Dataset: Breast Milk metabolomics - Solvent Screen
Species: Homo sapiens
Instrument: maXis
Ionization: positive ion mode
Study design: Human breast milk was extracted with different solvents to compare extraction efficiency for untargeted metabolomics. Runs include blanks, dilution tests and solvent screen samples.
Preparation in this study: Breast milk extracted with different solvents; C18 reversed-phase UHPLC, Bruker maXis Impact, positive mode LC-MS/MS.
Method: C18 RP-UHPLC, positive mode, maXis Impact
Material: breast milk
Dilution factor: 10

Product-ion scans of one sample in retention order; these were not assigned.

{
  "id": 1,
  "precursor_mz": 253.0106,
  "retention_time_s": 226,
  "ions": [[234.949,1000],[198.930,355],[216.941,226],[154.026,159],[182.939,157],[204.944,150],[98.990,142],[169.018,140],[129.014,134],[193.940,130],[131.086,129],[148.966,127],[156.975,127],[234.986,125],[161.953,123],[231.937,123],[229.070,121],[209.062,119],[173.048,117],[188.037,117],[192.018,117],[222.917,117],[100.991,113],[211.066,113],[245.069,111],[174.981,109],[116.929,107],[195.033,107]]
}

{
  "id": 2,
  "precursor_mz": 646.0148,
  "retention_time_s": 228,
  "ions": [[644.006,1000],[491.208,131],[439.819,130],[622.027,115],[448.813,109],[457.309,109],[382.903,107],[493.763,103],[582.717,103],[602.044,103],[490.803,101],[424.872,99],[453.894,99],[465.096,99],[568.666,96],[371.871,91],[548.772,91],[583.264,91],[113.073,90],[352.865,90],[247.146,88],[446.227,88],[458.476,88],[533.848,88],[601.040,88],[536.322,87],[643.470,85],[646.010,85]]
}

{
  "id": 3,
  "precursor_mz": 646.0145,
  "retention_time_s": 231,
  "ions": [[644.006,1000],[498.776,130],[480.430,118],[362.841,115],[422.437,114],[479.311,103],[533.775,103],[420.332,99],[430.434,99],[457.820,99],[622.028,95],[445.052,93],[450.356,93],[465.803,93],[287.998,92],[333.839,92],[624.769,92],[646.009,92],[457.360,90],[392.859,89],[341.241,87],[474.129,87],[644.333,87],[349.227,86],[500.802,86],[388.878,84],[477.789,83],[572.079,81]]
}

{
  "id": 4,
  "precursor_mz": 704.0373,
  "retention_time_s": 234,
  "ions": [[644.009,1000],[373.076,120],[602.016,106],[645.014,95],[549.812,89],[344.960,83],[283.945,80],[471.834,80],[500.985,75],[510.295,75],[384.009,73],[460.909,71],[514.282,70],[487.796,69],[654.215,68],[428.238,67],[546.182,67],[608.098,67],[321.836,66],[525.290,66],[457.348,65],[550.362,65],[168.061,63],[596.284,63],[643.606,63],[658.539,63],[488.718,62],[670.715,62]]
}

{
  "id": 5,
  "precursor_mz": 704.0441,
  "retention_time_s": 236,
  "ions": [[644.009,1000],[622.014,198],[645.019,194],[602.019,150],[218.082,111],[412.414,101],[473.817,101],[413.958,98],[644.923,98],[84.912,96],[569.752,94],[389.901,93],[261.087,92],[515.797,92],[508.864,90],[516.298,89],[442.836,87],[293.895,83],[455.985,83],[482.843,82],[530.267,82],[532.760,82],[674.287,80],[488.156,79],[529.309,79],[544.780,79],[666.140,79],[410.289,78]]
}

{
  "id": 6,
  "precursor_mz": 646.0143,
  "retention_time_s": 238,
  "ions": [[644.011,1000],[565.958,146],[476.842,103],[255.010,100],[489.795,99],[455.818,97],[442.322,95],[109.024,91],[602.030,91],[622.044,91],[459.761,89],[428.847,87],[429.869,87],[478.841,87],[343.916,84],[429.696,84],[441.925,84],[548.777,84],[358.820,83],[578.808,80],[283.904,79],[284.997,79],[407.841,79],[623.835,79],[432.267,77],[532.792,77],[228.989,76],[145.057,75]]
}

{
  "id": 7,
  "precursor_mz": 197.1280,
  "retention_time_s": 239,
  "ions": [[174.974,1000],[176.983,384],[138.955,351],[156.962,318],[175.969,217],[122.946,136],[128.985,114],[154.070,112],[193.017,112],[158.965,109],[137.071,99],[152.951,98],[138.073,97],[168.973,97],[197.131,95],[140.966,91],[194.914,91],[84.959,89],[118.935,89],[172.998,87],[171.959,82],[150.957,81],[189.055,81],[194.988,80],[134.940,78],[188.971,78],[120.949,77],[167.060,77]]
}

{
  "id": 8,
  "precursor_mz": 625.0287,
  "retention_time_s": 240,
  "ions": [[622.029,1000],[623.031,337],[540.005,135],[477.987,87],[541.007,53],[558.017,53],[455.987,50],[475.995,42],[289.942,40]]
}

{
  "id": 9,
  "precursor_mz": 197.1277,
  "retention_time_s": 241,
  "ions": [[174.974,1000],[156.963,493],[138.952,316],[192.984,174],[175.973,139],[140.964,136],[158.972,133],[110.069,125],[157.958,120],[176.980,117],[172.975,105],[148.053,94],[132.838,84],[192.964,78],[125.837,76],[181.067,75],[109.084,74],[152.039,74],[138.073,71],[153.063,71],[78.990,70],[120.951,69],[158.069,69],[125.009,64],[127.091,64],[194.997,64],[96.995,63],[116.003,63]]
}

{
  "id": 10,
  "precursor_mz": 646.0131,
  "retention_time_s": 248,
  "ions": [[644.008,1000],[611.362,107],[226.119,103],[467.788,103],[643.803,101],[175.212,97],[457.837,97],[537.833,97],[623.726,95],[386.885,93],[542.259,93],[511.927,91],[212.926,90],[477.259,90],[409.895,88],[328.845,87],[400.774,86],[397.851,83],[401.360,83],[602.025,83],[570.863,82],[487.291,80],[513.479,80],[227.112,79],[288.123,78],[353.093,78],[330.159,75],[400.997,75]]
}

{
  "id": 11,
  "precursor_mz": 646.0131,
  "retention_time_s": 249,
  "ions": [[644.009,1000],[622.019,111],[389.839,96],[334.853,94],[454.805,92],[456.833,90],[646.017,88],[380.848,87],[413.921,87],[447.450,87],[463.879,82],[391.108,81],[450.913,81],[584.801,81],[311.146,80],[565.745,80],[248.940,79],[534.588,77],[186.079,76],[466.816,76],[484.778,74],[644.171,74],[486.787,71],[267.040,70],[474.761,70],[476.504,69],[581.992,68],[338.899,67]]
}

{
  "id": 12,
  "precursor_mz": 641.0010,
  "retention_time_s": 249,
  "ions": [[602.025,1000],[373.913,729],[437.477,651],[575.241,604],[447.803,582],[460.341,558],[218.940,550],[493.807,550],[509.806,550],[506.875,535],[350.863,527],[204.074,512],[420.368,512],[183.146,504],[322.043,504],[406.341,504],[551.304,504],[279.929,496],[490.293,496],[270.926,488],[483.188,488],[76.062,481],[457.824,481],[542.907,473],[313.239,465],[410.346,465],[468.786,465],[504.497,465]]
}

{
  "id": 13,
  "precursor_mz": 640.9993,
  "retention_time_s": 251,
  "ions": [[602.018,1000],[450.828,407],[603.028,361],[602.072,332],[440.822,328],[509.384,323],[496.824,315],[485.997,311],[367.281,307],[515.779,302],[453.817,298],[392.950,290],[554.810,281],[490.784,277],[557.257,273],[622.029,273],[548.800,269],[349.175,265],[491.808,265],[623.031,265],[503.332,260],[594.532,260],[372.300,256],[598.737,256],[417.874,252],[459.531,252],[513.529,252],[456.820,244]]
}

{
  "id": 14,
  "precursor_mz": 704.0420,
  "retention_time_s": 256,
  "ions": [[644.011,1000],[645.008,271],[91.055,114],[465.850,105],[645.128,89],[409.782,85],[449.289,85],[474.090,85],[482.275,85],[509.801,82],[288.842,81],[622.028,81],[472.205,80],[135.007,77],[481.328,77],[244.096,76],[590.646,75],[158.964,73],[352.985,73],[370.699,73],[443.016,72],[477.816,72],[580.229,72],[439.805,71],[623.041,71],[629.683,71],[650.868,69],[396.813,68]]
}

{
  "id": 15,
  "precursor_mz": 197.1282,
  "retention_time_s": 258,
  "ions": [[174.974,1000],[156.963,684],[138.953,277],[176.981,252],[158.966,203],[175.970,185],[132.012,141],[171.980,124],[102.991,121],[120.023,116],[128.066,116],[152.952,115],[114.979,113],[154.997,110],[139.955,108],[178.923,108],[140.956,106],[134.943,105],[154.073,103],[168.962,103],[125.000,102],[128.908,98],[192.982,95],[197.126,95],[84.957,92],[193.003,90],[110.075,87],[194.988,85]]
}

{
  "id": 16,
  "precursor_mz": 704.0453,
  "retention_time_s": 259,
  "ions": [[644.012,1000],[645.002,176],[543.653,106],[84.913,104],[565.367,104],[86.097,96],[459.216,96],[632.590,93],[483.796,86],[460.844,82],[421.376,81],[528.817,81],[526.525,79],[554.768,79],[197.123,78],[510.295,78],[122.066,76],[532.306,76],[429.758,75],[632.230,75],[249.134,74],[535.388,74],[639.438,74],[442.849,73],[515.242,73],[434.928,72],[519.918,72],[502.810,69]]
}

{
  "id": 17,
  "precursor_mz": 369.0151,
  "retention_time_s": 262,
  "ions": [[288.981,1000],[247.929,946],[311.946,741],[100.972,717],[297.995,693],[229.916,608],[230.930,603],[227.961,530],[267.167,530],[331.960,530],[287.946,488],[173.972,482],[255.906,482],[267.941,476],[193.940,470],[295.731,464],[238.916,452],[103.037,446],[244.929,434],[337.937,434]]
}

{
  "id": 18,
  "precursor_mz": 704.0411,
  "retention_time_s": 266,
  "ions": [[644.007,1000],[645.016,237],[602.017,144],[646.028,125],[504.755,120],[522.264,119],[351.817,110],[444.226,109],[355.053,95],[473.817,91],[546.781,90],[603.020,88],[407.933,85],[519.270,85],[480.757,82],[404.108,81],[607.451,80],[463.883,76],[701.785,76],[478.345,75],[400.018,73],[427.325,73],[528.776,73],[545.787,73],[487.111,72],[492.306,71],[520.802,71],[293.122,68]]
}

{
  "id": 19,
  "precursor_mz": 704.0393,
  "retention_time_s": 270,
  "ions": [[644.009,1000],[645.007,221],[436.023,134],[422.829,121],[93.046,114],[466.344,114],[428.839,109],[644.083,104],[557.355,97],[450.913,96],[686.690,90],[510.838,87],[413.383,85],[659.222,83],[499.250,79],[601.966,79],[677.775,79],[691.000,79],[269.972,78],[486.811,78],[540.008,78],[446.861,76],[476.148,76],[528.767,76],[540.921,76],[84.912,75],[438.809,75],[478.789,75]]
}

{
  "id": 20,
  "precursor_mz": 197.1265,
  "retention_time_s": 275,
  "ions": [[174.973,1000],[156.963,511],[138.952,321],[175.969,222],[176.979,210],[170.962,194],[152.945,183],[192.981,180],[139.948,179],[158.961,152],[154.069,134],[157.966,107],[106.991,96],[141.957,96],[136.927,94],[113.075,93],[152.065,93],[188.998,90],[107.088,89],[121.952,89],[124.110,86],[134.945,82],[111.015,80],[116.931,76],[194.913,76],[161.958,75],[140.970,72],[169.005,72]]
}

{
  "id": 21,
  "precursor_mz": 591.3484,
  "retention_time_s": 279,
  "ions": [[278.190,1000],[233.133,283],[279.194,234],[117.069,116],[234.137,56],[129.071,55],[191.085,52],[105.070,52],[503.782,46],[155.086,44]]
}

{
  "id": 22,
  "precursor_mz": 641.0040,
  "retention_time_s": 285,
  "ions": [[602.026,1000],[479.333,705],[622.024,689],[502.182,636],[372.404,591],[426.837,583],[502.757,583],[465.829,553],[421.845,545],[438.430,538],[602.137,538],[459.804,530],[561.272,530],[422.801,523],[374.921,485],[444.939,477],[468.815,477],[390.915,470],[491.424,470],[562.016,462],[456.430,455],[483.341,447],[487.287,447],[514.832,439],[508.398,432],[515.946,432],[558.384,432],[562.770,432]]
}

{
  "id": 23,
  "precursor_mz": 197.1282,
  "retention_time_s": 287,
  "ions": [[174.974,1000],[156.961,577],[156.987,346],[158.971,304],[138.952,279],[157.964,229],[140.960,201],[98.061,171],[192.984,169],[139.958,142],[134.940,135],[78.987,133],[145.959,133],[122.951,131],[120.953,130],[160.953,130],[175.976,126],[176.974,123],[149.956,119],[158.957,117],[92.074,108],[136.952,108],[107.012,107],[142.986,98],[170.965,98],[116.947,96],[141.141,96],[124.113,91]]
}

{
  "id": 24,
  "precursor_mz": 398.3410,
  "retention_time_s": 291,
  "ions": [[398.342,1000],[115.958,458],[395.970,221],[74.936,187],[286.950,161],[131.001,145],[316.891,141],[276.917,139],[251.953,130],[292.948,130],[269.913,128],[283.901,128],[288.903,126],[358.850,126],[315.883,124],[239.952,122],[333.868,122],[195.030,121],[279.876,121],[293.895,121],[313.204,121],[370.905,121],[314.218,119],[300.908,115],[342.241,115],[131.957,113],[174.137,113],[237.927,113]]
}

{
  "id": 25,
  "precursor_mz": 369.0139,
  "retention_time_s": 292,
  "ions": [[247.931,1000],[255.973,736],[204.973,675],[355.946,656],[329.888,546],[323.396,540],[304.915,534],[251.855,515],[296.939,515],[132.008,509],[145.995,497],[286.096,497],[290.006,497],[333.410,479],[320.877,472],[245.942,466],[297.991,454],[330.394,454],[192.912,448],[228.060,448],[349.954,442],[228.961,429],[338.376,429],[120.980,417],[165.090,417],[345.888,417],[265.931,411],[279.962,411]]
}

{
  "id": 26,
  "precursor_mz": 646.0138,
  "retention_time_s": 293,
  "ions": [[644.012,1000],[445.098,140],[446.752,121],[144.079,119],[388.917,115],[509.303,114],[479.324,103],[528.840,103],[500.775,96],[620.078,96],[102.089,93],[326.180,91],[490.821,91],[539.286,90],[463.815,89],[504.816,86],[171.066,84],[485.371,84],[502.240,83],[139.096,81],[209.048,81],[269.211,81],[331.207,81],[598.377,81],[418.809,80],[489.307,80],[507.076,80],[643.606,80]]
}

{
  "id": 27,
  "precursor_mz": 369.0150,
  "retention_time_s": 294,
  "ions": [[212.916,1000],[290.908,659],[266.949,641],[311.948,581],[329.992,527],[228.980,515],[267.959,503],[301.378,497],[146.124,491],[253.910,491],[351.973,467],[247.124,443],[271.937,431],[200.112,425],[229.049,425],[204.972,419],[263.950,419],[183.968,401],[202.977,401],[280.978,401],[288.002,401],[193.946,395]]
}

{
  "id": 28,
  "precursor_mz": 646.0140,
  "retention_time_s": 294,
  "ions": [[644.011,1000],[546.107,153],[550.772,145],[492.522,140],[212.152,128],[517.822,126],[541.745,123],[354.870,120],[472.303,118],[501.786,112],[422.339,110],[477.802,108],[411.313,104],[514.223,104],[417.313,102],[427.264,102],[490.332,102],[493.935,100],[400.842,97],[416.453,97],[408.323,96],[450.318,96],[110.073,93],[136.926,93],[486.484,93],[520.753,93],[602.576,93],[527.775,89]]
}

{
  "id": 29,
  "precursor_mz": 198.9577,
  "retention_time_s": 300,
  "ions": [[174.973,1000],[156.964,667],[138.951,393],[176.980,212],[116.931,150],[134.941,146],[158.968,138],[175.971,107],[140.962,102],[94.011,101],[54.897,99],[80.059,81],[142.080,81],[152.987,79],[124.993,78],[176.008,78],[141.039,77],[145.064,77],[175.028,73],[192.976,72],[107.047,70],[151.021,70],[163.008,69],[166.955,69],[194.911,69],[159.077,68],[135.088,66],[78.980,65]]
}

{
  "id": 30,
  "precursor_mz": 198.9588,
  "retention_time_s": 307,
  "ions": [[174.972,1000],[156.963,884],[138.953,313],[175.976,275],[176.974,214],[140.961,170],[163.978,132],[158.968,131],[102.975,125],[171.954,120],[107.065,107],[161.953,107],[163.084,107],[120.951,105],[96.938,99],[168.040,99],[153.964,98],[154.075,98],[134.943,96],[84.960,93],[143.948,93],[106.991,92],[157.958,92],[138.020,90],[155.082,90],[95.047,89],[153.064,89],[192.985,89]]
}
